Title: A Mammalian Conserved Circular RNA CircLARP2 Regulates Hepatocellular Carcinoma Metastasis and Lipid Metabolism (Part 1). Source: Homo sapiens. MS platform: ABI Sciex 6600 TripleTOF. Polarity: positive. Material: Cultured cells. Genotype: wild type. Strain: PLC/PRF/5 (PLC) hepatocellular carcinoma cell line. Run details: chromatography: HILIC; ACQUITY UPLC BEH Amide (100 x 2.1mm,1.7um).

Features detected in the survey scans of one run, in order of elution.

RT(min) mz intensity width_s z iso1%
9.81 654.552 5.9e6 5 1 26
9.81 802.573 2.9e6 12 1 51
9.82 1432.032 1.0e7 4 1 67
9.82 653.549 8.0e6 6 - -
9.82 1584.166 6.9e6 5 1 107
9.82 1506.046 5.8e6 5 - -
9.82 889.578 5.4e6 8 1 49
9.82 1410.087 5.2e6 5 1 102
9.82 738.503 5.2e6 5 1 37
9.82 1422.086 4.5e6 7 - -
9.82 1458.043 4.4e6 6 - -
9.82 728.557 3.6e6 5 - -
9.82 430.379 3.4e6 5 - -
9.82 1452.099 3.2e6 6 1 125
9.82 1527.125 3.1e6 5 - -
9.82 779.539 2.8e6 9 - -
9.82 1558.122 2.4e6 4 1 113
9.82 1408.032 1.7e6 6 - -
9.84 1482.042 1.1e7 5 1 73
9.84 1478.116 7.2e6 9 1 89
9.84 1610.185 4.0e6 6 1 101
9.84 1486.085 3.6e6 6 - -
9.84 1441.101 3.1e6 6 - -
9.84 429.372 2.0e6 6 - -
9.85 906.604 8.4e6 9 1 52
9.85 1222.847 8.1e6 6 1 88
9.85 704.577 5.9e6 10 - -
9.85 1532.066 4.7e6 4 1 143
9.85 840.585 3.1e6 4 - -
9.85 591.533 2.7e6 9 - -
9.85 807.636 1.7e6 5 - -
9.86 776.555 3.0e6 5 - -
9.87 663.452 1.5e6 6 - -
9.89 1500.135 1.3e7 5 1 108
9.89 1504.131 1.2e7 14 1 84
9.89 1525.128 7.7e6 7 1 65
9.89 1436.103 6.8e6 6 1 83
9.89 1602.179 6.6e6 7 1 82
9.89 769.547 6.4e6 9 - -
9.89 1466.113 4.2e6 5 1 79
